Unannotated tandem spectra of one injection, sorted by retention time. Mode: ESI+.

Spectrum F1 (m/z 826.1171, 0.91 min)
peak_mz	622.029	188.070	623.033	205.097	189.074	624.034	206.099	146.059
Relative intensity	100.0	30.7	17.9	14.0	4.7	2.6	2.4	2.0

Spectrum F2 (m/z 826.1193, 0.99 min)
peak_mz	622.029	188.070	623.031	205.097	189.073	206.100	624.038	146.059
Relative intensity	100.0	35.6	14.8	12.1	6.3	2.8	2.7	2.7

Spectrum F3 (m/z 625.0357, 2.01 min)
peak_mz	622.029	623.033	540.006	477.990	558.018	393.971	475.994	455.988
Relative intensity	100.0	19.2	11.9	4.4	3.9	2.7	2.7	2.1

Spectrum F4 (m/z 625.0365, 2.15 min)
peak_mz	622.029	623.032	540.006	477.990	558.016	393.971	475.993	455.988
Relative intensity	100.0	18.6	11.8	5.1	3.5	3.1	2.5	2.4

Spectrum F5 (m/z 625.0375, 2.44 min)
peak_mz	622.029	623.031	540.006	477.990	558.018	393.971	475.993	455.986
Relative intensity	100.0	18.5	11.9	4.5	3.4	2.6	2.5	2.0

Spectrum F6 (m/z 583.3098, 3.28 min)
peak_mz	229.155	383.228	286.176	155.081	558.020	384.231	173.090	230.157	70.064	211.145	337.222	302.170	197.131	226.119	287.180	454.269	183.145	252.134	141.104	217.115	173.127	385.235	393.976	270.145	338.216	438.238	127.085	187.105	213.135	129.101	136.076	309.155	310.170	396.102	181.100	343.131
Relative intensity	100.0	94.4	47.2	41.4	25.4	25.2	7.8	7.7	7.5	7.4	7.4	7.3	6.7	6.0	5.9	5.9	5.8	5.3	5.2	5.0	4.9	4.3	4.3	4.3	4.2	4.1	4.0	3.7	3.7	3.6	3.5	3.5	3.5	3.3	3.3	3.2

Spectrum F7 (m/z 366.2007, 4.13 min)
peak_mz	366.200	221.124	267.129	123.082
Relative intensity	100.0	12.0	4.2	3.7

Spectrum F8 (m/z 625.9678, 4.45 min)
peak_mz	623.031	624.033	622.028	541.009	540.007	393.971	559.020	477.992	478.992
Relative intensity	100.0	20.0	12.9	11.0	4.5	2.5	2.5	2.4	2.3

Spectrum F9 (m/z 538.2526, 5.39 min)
peak_mz	538.250	520.244	267.120	184.070	521.245	502.240	209.078	307.146	255.122	169.084	503.236	265.108	95.047	125.060	281.133	123.082	97.064	157.017	309.130
Relative intensity	100.0	14.0	8.6	7.9	7.1	6.7	5.4	5.2	4.9	4.3	4.0	3.9	3.7	3.3	3.2	3.2	3.1	3.1	3.0

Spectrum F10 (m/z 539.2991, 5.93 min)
peak_mz	441.336	459.344	442.342	460.349	123.042	184.073	295.153	237.108	137.059	181.083	295.117	267.120	423.324	293.133	195.063	279.120	139.073	219.104	123.080	251.127	185.127	195.100	197.078	179.069	239.090	177.090	237.143	297.136	159.115	365.184	349.200
Relative intensity	100.0	57.8	23.4	22.2	14.1	14.1	13.6	12.5	12.3	11.9	11.5	11.4	11.4	10.1	9.6	9.6	8.6	7.4	7.3	6.9	6.7	6.6	6.5	6.5	6.3	6.2	6.1	6.0	5.8	5.7	5.5

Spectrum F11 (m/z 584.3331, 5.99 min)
peak_mz	184.073	558.018	185.076	209.078	195.100	327.138	104.107	123.041	237.109	283.117	566.326	267.117	179.068	281.134	165.054	197.076	181.085	183.062	207.102	193.083	211.102	476.005	209.118	97.063	223.059	324.151	582.329	267.086	137.055	138.062	163.075	279.155	341.158	311.143
Relative intensity	100.0	15.2	9.9	8.6	8.1	6.4	6.3	5.7	5.5	5.5	5.4	4.4	4.3	3.9	3.6	3.5	3.4	3.3	3.3	3.1	3.0	3.0	3.0	2.9	2.8	2.8	2.8	2.8	2.7	2.6	2.6	2.6	2.5	2.4

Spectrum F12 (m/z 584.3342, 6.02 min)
peak_mz	184.073	558.017	209.079	566.321	251.122	185.076	123.043	223.094	181.084	311.147	123.077	323.182	97.064	197.075	195.099	193.082	309.168	111.045	124.998	475.991	211.092	281.096	253.102	265.107	341.161	121.061	307.150	337.163	104.107	243.058	393.972	191.030	239.121	559.023	237.107	293.101
Relative intensity	100.0	13.9	11.5	7.1	6.5	6.3	6.0	5.8	5.1	5.0	4.4	4.2	4.0	3.9	3.8	3.7	3.5	3.4	3.3	3.3	3.2	3.1	3.1	3.0	3.0	3.0	2.8	2.7	2.7	2.6	2.6	2.6	2.5	2.5	2.3	2.3

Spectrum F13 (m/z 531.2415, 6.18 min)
peak_mz	184.073	123.042	137.058	195.098	271.116	253.103	123.079	197.077	211.091	267.117	165.051	196.076	207.100	272.116	125.002	157.015	151.073	193.083	283.114	121.061	209.077	297.138	111.044	264.130	86.097	109.064	157.098	277.141	99.081	181.083	327.136	235.127	317.182	153.023
Relative intensity	100.0	30.3	13.3	9.9	9.3	8.9	8.9	8.5	8.4	8.3	8.2	7.9	6.8	6.5	6.2	6.1	5.5	5.2	5.2	5.1	5.1	5.0	4.5	4.5	4.4	4.4	4.3	4.2	4.1	4.1	4.1	4.0	3.9	3.9

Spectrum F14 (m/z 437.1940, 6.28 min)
peak_mz	437.193	184.071	123.042	193.086	123.082	209.076	253.137	137.096	97.065	121.062	104.105	127.034	177.089	323.145	93.069	125.016	109.100	207.097	237.113	86.094
Relative intensity	100.0	14.1	5.9	4.9	4.5	4.5	3.8	3.7	3.6	3.6	3.5	3.5	3.4	3.3	3.2	2.9	2.7	2.7	2.7	2.6

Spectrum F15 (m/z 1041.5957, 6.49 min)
peak_mz	184.073	542.324	543.328	185.077	564.308	544.331	524.310
Relative intensity	100.0	66.2	21.5	6.2	6.1	3.8	2.5

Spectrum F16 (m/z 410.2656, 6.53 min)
peak_mz	238.252	256.262	239.255	155.009	410.264	184.073	336.228	257.269	392.257	84.082	98.985	240.259
Relative intensity	100.0	21.6	13.2	8.0	6.6	5.4	5.4	4.7	3.5	3.3	2.8	2.0

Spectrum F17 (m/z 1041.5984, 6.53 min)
peak_mz	542.323	543.328	184.073	564.306	505.233	104.107	565.310	544.327	524.317	506.238	566.309
Relative intensity	100.0	33.5	32.3	29.5	15.2	14.6	10.0	7.1	3.6	3.3	3.1

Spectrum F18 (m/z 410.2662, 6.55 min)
peak_mz	238.252	256.264	239.257	184.072	362.316	84.082	410.262	163.074	123.078	257.267	155.009	392.257	105.070	237.107	364.327	408.334	165.093	223.096	110.070	336.222	123.040	193.044	407.281	141.045	351.173	124.998
Relative intensity	100.0	22.5	14.0	10.6	9.5	9.5	9.4	7.5	5.6	5.1	4.9	4.8	4.8	4.5	3.4	3.4	3.4	3.3	3.2	3.2	3.1	3.0	3.0	2.9	2.9	2.9

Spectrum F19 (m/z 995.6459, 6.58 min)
peak_mz	454.331	542.325	104.107	184.073	494.329	543.327	564.306	995.644	455.329	516.306	385.270	476.310	505.228	452.316	565.313	457.232	495.329	277.142	367.174	456.342	337.159	622.036	361.272	993.531	209.075	237.104	468.334	565.264	415.191	524.282	285.167	521.207	544.331
Relative intensity	100.0	74.3	48.0	44.3	32.1	26.1	25.3	24.2	20.8	15.2	13.3	12.5	12.1	7.2	6.1	5.9	5.9	5.0	4.1	3.9	3.8	3.8	3.6	3.5	3.5	3.4	3.4	3.4	3.4	3.4	3.3	3.3	3.3

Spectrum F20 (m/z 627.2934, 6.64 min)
peak_mz	624.033	625.031	184.074	155.010	123.041	137.058	311.236	542.014	131.087	625.322	623.033	197.074	104.105	157.100	385.271	479.994	105.070	179.069	211.092	209.077	123.082	323.151	195.116	341.158	223.095	325.168	98.985	133.097	281.136	267.126	139.008	185.133	91.055	129.069	143.084	193.079
Relative intensity	100.0	22.3	21.0	14.1	12.5	11.5	9.3	9.1	8.9	8.7	7.6	7.4	6.5	6.5	6.3	5.9	5.5	5.5	5.4	5.3	5.2	5.2	5.0	5.0	4.9	4.8	4.7	4.7	4.7	4.6	4.6	4.6	4.5	4.3	4.3	4.2

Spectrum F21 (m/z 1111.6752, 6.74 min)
peak_mz	184.073	568.340	544.340	1111.674	569.344	545.343	185.076	590.322
Relative intensity	100.0	28.2	27.8	12.2	9.9	8.7	5.9	4.1

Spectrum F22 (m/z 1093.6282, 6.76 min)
peak_mz	184.073	568.341	569.344	185.076	570.347	550.330
Relative intensity	100.0	69.3	23.2	6.1	4.3	2.5

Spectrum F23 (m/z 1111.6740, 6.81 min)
peak_mz	544.340	568.340	184.073	569.343	545.343	1111.674	104.107	570.347	550.330	546.347	526.330	590.323	185.077
Relative intensity	100.0	98.8	66.7	32.8	28.8	28.5	24.2	6.3	5.5	5.2	4.9	4.8	4.1

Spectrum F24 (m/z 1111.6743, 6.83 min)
peak_mz	568.340	544.340	184.073	569.343	545.343	104.107	1111.674	590.321	570.346	546.349	550.329	526.330	185.077	531.249	591.326
Relative intensity	100.0	91.2	71.4	33.8	28.1	27.8	24.4	9.0	7.6	5.4	5.1	4.4	4.0	4.0	2.5

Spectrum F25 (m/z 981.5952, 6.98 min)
peak_mz	387.290	388.293	528.308	313.273	454.293	529.311	389.297	436.282	455.295	314.277	184.073
Relative intensity	100.0	32.8	23.8	11.4	10.5	7.8	3.7	3.6	2.6	2.4	2.3

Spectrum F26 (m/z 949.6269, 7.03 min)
peak_mz	496.340	497.343	184.073	518.320	104.107	498.347	478.328	592.339	459.247	519.323
Relative intensity	100.0	26.7	20.4	10.7	9.5	4.9	4.7	3.4	3.1	2.9

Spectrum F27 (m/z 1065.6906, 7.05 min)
peak_mz	184.073	496.341	570.357	544.337	1065.690	497.343	522.354	571.357	104.107	545.342	485.264	518.324	185.076	523.359	478.328	546.347	592.338	572.362	459.250	146.981	568.336	486.266	198.089	498.348
Relative intensity	100.0	63.7	38.0	36.3	18.9	15.6	15.0	13.8	11.4	10.0	8.8	7.0	6.8	5.2	4.5	4.2	4.0	2.7	2.4	2.4	2.2	2.1	2.1	2.1

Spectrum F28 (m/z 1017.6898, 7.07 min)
peak_mz	184.073	496.341	522.356	1017.690	497.344	523.360	104.107	544.338	185.077	498.348	478.331	524.362
Relative intensity	100.0	75.5	54.3	29.5	19.3	14.7	9.2	5.8	5.5	3.7	3.7	2.1

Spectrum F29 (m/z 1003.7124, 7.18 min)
peak_mz	482.361	522.356	483.365	1003.710	104.107	523.358	184.073	544.339	484.367	504.345	480.344	524.361
Relative intensity	100.0	46.5	27.4	20.9	19.8	12.4	12.3	4.0	3.8	3.8	3.4	2.7

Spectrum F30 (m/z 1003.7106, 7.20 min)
peak_mz	482.360	522.356	483.364	104.107	184.073	1003.705	523.358	480.344	504.345	544.335	472.340	481.348	484.373	1001.690	505.350	524.359	545.343
Relative intensity	100.0	60.6	28.4	24.9	19.2	17.7	15.7	12.5	8.2	6.8	4.9	4.0	3.7	2.9	2.6	2.5	2.2

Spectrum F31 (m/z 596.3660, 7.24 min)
peak_mz	184.073	152.057	104.106	596.365	185.076	445.294	123.079	181.086	179.067	237.106	535.282	578.369	125.001	323.146	97.064	123.042	86.097	209.076	193.083	267.118	307.151	309.166	135.116	95.085	161.131	295.117	277.136	164.079	109.102	253.103	253.140	295.158	594.358	267.100	341.305	311.147
Relative intensity	100.0	59.1	22.6	10.1	9.4	6.2	6.0	5.3	4.9	4.8	4.5	4.3	4.3	4.1	3.9	3.8	3.8	3.7	3.6	3.6	3.5	3.4	3.3	3.2	3.2	3.2	3.0	2.9	2.9	2.7	2.7	2.7	2.6	2.5	2.4	2.4

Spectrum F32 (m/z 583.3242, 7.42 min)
peak_mz	155.010	184.072	341.305	98.986	342.308	558.020	267.268	421.273	104.106	123.041	137.056	181.084	123.118	295.112	95.083	209.078	193.083	237.109	283.114	317.065	197.077	267.120	111.116	429.328	156.013	85.101	165.050	268.273	421.327	195.100	185.081	327.138	97.099	313.272	137.133	337.171
Relative intensity	100.0	48.2	41.2	12.2	11.2	8.7	8.5	8.4	7.2	6.3	6.0	5.3	5.1	5.1	4.6	4.2	4.0	3.8	3.8	3.8	3.6	3.5	3.4	3.3	3.2	3.0	2.9	2.8	2.8	2.7	2.6	2.6	2.6	2.5	2.5	2.4

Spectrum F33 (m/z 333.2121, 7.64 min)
peak_mz	333.213	104.966	122.977	184.073	277.138	102.951	107.086	256.002	95.083	139.005	161.131	275.123
Relative intensity	100.0	17.5	8.3	8.1	5.7	4.4	4.4	3.9	3.8	3.5	3.2	3.2

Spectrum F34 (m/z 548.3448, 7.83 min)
peak_mz	152.056	184.073	104.107	153.059	397.292	124.999	258.111	546.416	86.096	185.075	135.030	369.337	534.391	532.376
Relative intensity	100.0	90.3	18.9	6.7	5.3	4.1	3.7	3.6	3.1	3.0	2.7	2.4	2.3	2.3

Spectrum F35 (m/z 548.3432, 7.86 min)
peak_mz	184.073	152.056	104.106	546.414	153.057	124.999	258.109	185.076	123.043	144.100	135.029	534.393	86.097	216.084
Relative intensity	100.0	65.8	19.5	17.1	4.9	4.4	4.1	3.5	2.8	2.6	2.4	2.2	2.1	2.0

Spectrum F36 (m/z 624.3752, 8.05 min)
peak_mz	622.029	540.006	477.989	152.056	558.017	393.970	475.994	455.988
Relative intensity	100.0	12.3	4.6	4.2	4.2	2.9	2.7	2.6

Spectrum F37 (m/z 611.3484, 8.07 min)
peak_mz	611.349	481.284	184.073	593.339	609.335	123.042	197.078	209.077	251.123	195.099	265.106	237.112	323.150	341.166	307.145	193.080	181.085	309.134	179.068	223.093	311.145	594.339	537.277	295.122	137.058	482.287	211.094	267.125	339.145	221.112	297.131	97.064	165.052	253.102	165.089	367.179
Relative intensity	100.0	5.9	3.5	3.0	2.8	2.8	2.2	2.2	2.1	2.0	2.0	1.9	1.8	1.8	1.7	1.7	1.7	1.6	1.6	1.6	1.6	1.6	1.5	1.5	1.5	1.5	1.3	1.3	1.2	1.2	1.2	1.2	1.2	1.1	1.1	1.0

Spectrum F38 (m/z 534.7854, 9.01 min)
peak_mz	184.073	185.077	125.000	253.014	251.019	123.043	237.110	193.083	86.096	278.023	501.229	137.054	532.413	291.045	295.117	255.119	211.094	293.138
Relative intensity	100.0	6.7	6.4	5.8	5.7	4.3	4.1	4.1	3.5	3.0	2.8	2.6	2.4	2.4	2.0	2.0	2.0	2.0

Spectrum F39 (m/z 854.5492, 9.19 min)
peak_mz	184.073	854.555	693.490	185.075	385.276	695.497	694.494	123.042	711.494	852.540	197.078	696.505	131.085	119.084	159.117	129.069	86.097
Relative intensity	100.0	12.9	10.8	6.6	6.0	4.3	4.0	3.0	2.3	2.2	2.2	2.2	2.1	2.1	2.1	2.1	2.0

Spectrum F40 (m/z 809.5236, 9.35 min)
peak_mz	184.073	668.503	669.506	384.290	670.510	385.294	185.076	197.078	86.096	137.057	671.510	123.040
Relative intensity	100.0	92.3	46.8	22.4	10.2	6.9	6.1	2.9	2.4	2.3	2.3	2.1

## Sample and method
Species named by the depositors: Homo sapiens
Mass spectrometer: maXis
Extract: ethanol
Method: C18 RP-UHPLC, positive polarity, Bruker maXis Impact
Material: anchovies
Dataset: CIAO C18-LC-MS/MS Positive Polarity
Keywords: fecal, plasma, food
Repository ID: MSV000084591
